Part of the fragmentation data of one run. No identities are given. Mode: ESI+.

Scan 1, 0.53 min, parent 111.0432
m/z: 111.0429 109.0611
INTENSITY: 1.00 0.04

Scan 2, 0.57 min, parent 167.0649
m/z: 151.0968 149.0564 148.0940 141.0925 132.0450 123.0493 121.0845 120.0813 120.0511 114.0415 109.0635 103.0528 101.0260 89.0618
INTENSITY: 0.04 0.07 0.05 0.05 0.06 0.05 0.25 1.00 0.06 0.05 0.05 0.10 0.07 0.06

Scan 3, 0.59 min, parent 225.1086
m/z: 225.1091 209.1017 207.0693 187.0888 181.1426 179.1066 178.0792 178.0503 171.0980 154.9455 154.0845 132.0817 129.0940 126.0627
INTENSITY: 1.00 0.16 0.10 0.11 0.20 0.16 0.13 0.14 0.18 0.14 0.10 0.15 0.10 0.12

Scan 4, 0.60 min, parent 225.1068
m/z: 225.1089 213.9597 206.0786 194.0699 181.1464 178.1230 174.0549 164.1183 151.0787 147.0701 122.0979 121.0843 93.0291 85.0803
INTENSITY: 1.00 0.04 0.07 0.05 0.06 0.04 0.05 0.06 0.06 0.04 0.07 0.04 0.04 0.05

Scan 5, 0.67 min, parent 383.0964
m/z: 383.0979 355.0852 319.1575 307.1881 253.0768 252.0700 251.1618 241.1048 239.0894 234.1203 212.0958 211.0910 186.0886 123.0328
INTENSITY: 1.00 0.17 0.10 0.11 0.09 0.13 0.12 0.12 0.09 0.10 0.09 0.13 0.09 0.09

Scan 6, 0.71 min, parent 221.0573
m/z: 221.0585 213.0615 197.0869 186.0875 185.1186 185.0820 182.0548 178.9738 167.0773 163.0731 147.0345 137.9786 132.0607 87.0772
INTENSITY: 1.00 0.09 0.07 0.25 0.10 0.33 0.07 0.09 0.07 0.06 0.06 0.07 0.07 0.07

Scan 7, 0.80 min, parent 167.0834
m/z: 158.0780 157.0106 154.0346 153.0657 153.0231 139.0780 127.0514 127.0222 123.0401 120.0814 109.0409 106.0211 97.0636 95.0484
INTENSITY: 1.00 0.48 0.49 0.46 0.57 0.51 0.64 0.52 0.59 0.59 0.44 0.65 0.83 0.57

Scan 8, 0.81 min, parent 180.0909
m/z: 180.0905 172.0785 171.0858 164.0659 163.0693 162.0793 149.0591 147.0312 144.0643 143.1047 135.0578 125.0974 109.0639 97.1001
INTENSITY: 1.00 0.10 0.99 0.10 0.06 0.18 0.09 0.07 0.07 0.13 0.06 0.06 0.06 0.06

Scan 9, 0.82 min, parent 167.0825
m/z: 167.0801 165.0436 158.0745 151.0484 149.0583 123.0749 121.0954 121.0003 118.0441 117.0014 107.0457 105.0388 93.0343 84.9615
INTENSITY: 1.00 0.10 0.20 0.08 0.11 0.05 0.05 0.08 0.07 0.07 0.07 0.06 0.06 0.12

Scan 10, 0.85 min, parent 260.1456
m/z: 235.0849 217.0768 181.0907 180.0906 171.0844 166.0705 163.0984 143.1043 141.0222 127.0556 125.9644 125.0910 117.0507 83.0494
INTENSITY: 0.05 0.13 0.06 1.00 0.62 0.07 0.04 0.10 0.06 0.05 0.06 0.05 0.05 0.06

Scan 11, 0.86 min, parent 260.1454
m/z: 217.0731 199.0642 180.0905 171.0838 143.1066 125.0955 107.0877
INTENSITY: 0.07 0.07 1.00 0.51 0.09 0.07 0.04

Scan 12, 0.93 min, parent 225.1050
m/z: 223.0967 218.0842 209.0925 207.1031 191.1378 189.0989 183.1027 181.0833 179.0701 139.0783 138.0446 120.0447 114.0957 95.0781
INTENSITY: 0.49 0.53 0.65 0.71 0.49 0.47 0.55 0.51 0.90 0.51 0.65 0.71 1.00 0.45

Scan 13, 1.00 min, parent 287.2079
m/z: 287.2115 267.0940 250.0580 240.0862 219.0702 217.0749 215.1398 209.0795 208.0925 181.0823 177.0643 131.0688 129.0546 114.0898
INTENSITY: 1.00 0.16 0.12 0.09 0.10 0.19 0.10 0.14 0.12 0.17 0.09 0.10 0.10 0.13

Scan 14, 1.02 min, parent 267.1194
m/z: 267.1191 265.1458 222.1227 215.1394 204.0568 198.0704 193.0445 181.0519 178.1234 165.0735 162.1119 155.0719 152.9846 105.0387
INTENSITY: 1.00 0.05 0.08 0.06 0.05 0.08 0.07 0.06 0.05 0.06 0.06 0.06 0.05 0.13

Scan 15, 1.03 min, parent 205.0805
m/z: 205.0820 194.0883 189.0571 188.0732 185.0675 169.0847 150.0231 147.0426 146.0592 144.0462 134.0316 128.0830 118.0653 81.0347
INTENSITY: 1.00 0.06 0.06 0.42 0.07 0.22 0.06 0.10 0.15 0.06 0.07 0.07 0.08 0.06

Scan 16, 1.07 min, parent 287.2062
m/z: 287.2080 199.0816 194.0242 193.0740 184.1720 183.1516 182.1533 182.1202 179.0537 169.0309 123.0339 122.0353 87.0791 85.0259
INTENSITY: 1.00 0.07 0.07 0.07 0.20 0.07 0.26 0.06 0.06 0.07 0.06 0.07 0.06 0.07

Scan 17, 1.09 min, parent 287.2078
m/z: 287.2040 269.0703 268.1983 253.1522 228.1620 228.0952 199.0973 184.1676 182.1557 181.0594 155.1059 139.0335 130.0979 114.0884
INTENSITY: 1.00 0.10 0.10 0.11 0.21 0.18 0.12 0.14 0.45 0.11 0.11 0.10 0.27 0.13

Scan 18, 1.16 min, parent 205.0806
m/z: 205.0838 195.0461 188.0765 187.0934 186.1137 181.0451 178.0674 166.0284 148.0482 146.0564 144.0874 127.0761 123.0826 109.0287
INTENSITY: 1.00 0.09 0.21 0.07 0.08 0.08 0.09 0.11 0.06 0.08 0.11 0.07 0.09 0.06

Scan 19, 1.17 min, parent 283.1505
m/z: 283.1508 281.1385 258.0643 241.0615 239.0583 229.1105 205.0352 202.0871 191.0707 185.0609 167.0705 140.1134 113.9636 84.0806
INTENSITY: 1.00 0.18 0.10 0.11 0.07 0.08 0.07 0.10 0.08 0.08 0.16 0.07 0.07 0.08

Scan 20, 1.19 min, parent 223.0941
m/z: 223.0938 207.0999 205.1071 199.0519 193.0846 184.0607 181.0397 160.9944 150.0629 149.0155 139.1097 138.0681 118.9218 86.0967
INTENSITY: 1.00 0.03 0.02 0.02 0.02 0.02 0.02 0.02 0.02 0.02 0.02 0.03 0.02 0.02

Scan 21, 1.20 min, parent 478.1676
m/z: 451.5390 413.2025 376.1320 357.0608 318.3878 291.0810 245.1167 215.0933 211.0599 176.1024 160.0809 159.0768 151.0382 113.0694
INTENSITY: 0.08 0.08 0.07 0.07 0.08 0.12 0.10 0.07 0.10 1.00 0.09 0.29 0.09 0.07

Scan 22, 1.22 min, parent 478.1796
m/z: 475.2193 457.2257 355.0927 303.0864 281.1532 267.1217 204.0275 194.1273 185.0076 177.1107 176.1038 159.0759 151.0350 139.0565
INTENSITY: 0.07 0.06 0.08 0.16 0.06 0.08 0.06 0.06 0.06 0.08 1.00 0.27 0.08 0.08

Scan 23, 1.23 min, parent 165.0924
m/z: 165.0905 162.0558 162.0008 148.1135 147.0841 141.0499 138.1189 138.0950 123.0826 109.1024 100.9901 95.0842 93.0664 87.0816
INTENSITY: 0.46 0.07 0.05 0.21 0.07 0.05 0.05 0.05 1.00 0.12 0.09 0.09 0.05 0.06

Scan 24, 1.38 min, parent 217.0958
m/z: 217.0984 207.0568 201.1097 199.1449 195.0812 184.1043 183.1016 181.1227 167.0430 151.0592 145.0811 144.0821 123.0785 99.0446
INTENSITY: 0.21 0.05 0.19 0.05 0.06 0.11 1.00 0.04 0.05 0.04 0.09 0.25 0.07 0.22

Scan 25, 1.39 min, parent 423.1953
m/z: 292.0911 291.0847 226.1105 225.1060 224.0974 223.0931 223.0383 139.0371
INTENSITY: 0.06 0.11 0.08 0.50 0.13 1.00 0.05 0.05

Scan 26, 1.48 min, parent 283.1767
m/z: 281.1366 278.0958 265.1343 236.0569 223.0952 195.0238 183.0591 177.1175 139.0105 134.0954 133.0850 114.0891 89.0581 87.0395
INTENSITY: 0.39 0.36 0.34 0.26 0.63 0.25 0.29 0.29 0.25 0.31 0.33 0.34 1.00 0.27

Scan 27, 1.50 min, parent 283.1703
m/z: 281.1385 269.0745 247.9809 231.0629 225.1131 223.0961 210.1065 193.0394 177.1063 164.0403 133.0838 129.0554 123.0429 89.0586
INTENSITY: 0.37 0.38 0.22 0.22 0.29 0.28 0.25 0.40 0.28 0.29 1.00 0.34 0.28 0.80

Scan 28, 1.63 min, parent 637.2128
m/z: 493.1576 484.6662 403.0959 399.1686 397.0034 369.1393 291.0836 283.1458 250.0189 232.0618 185.0801 165.0538 139.0385 123.0446
INTENSITY: 0.11 0.08 0.08 0.08 0.10 0.09 1.00 0.09 0.09 0.08 0.08 0.13 0.22 0.09

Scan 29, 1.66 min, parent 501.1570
m/z: 501.1608 463.2271 331.0938 311.1447 291.0872 285.1670 266.0969 241.1027 239.0721 219.0728 185.0771 176.0859 175.1438 137.0568
INTENSITY: 1.00 0.13 0.10 0.13 0.13 0.10 0.10 0.10 0.11 0.09 0.13 0.12 0.10 0.13

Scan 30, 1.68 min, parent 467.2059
m/z: 465.1206 441.1872 419.0625 347.1144 297.1269 293.0994 291.1163 279.1296 267.1564 255.1231 233.0767 230.1121 225.0705 185.0483
INTENSITY: 0.58 0.58 0.62 1.00 0.54 0.71 0.62 0.56 0.85 0.71 0.62 0.69 0.65 0.81
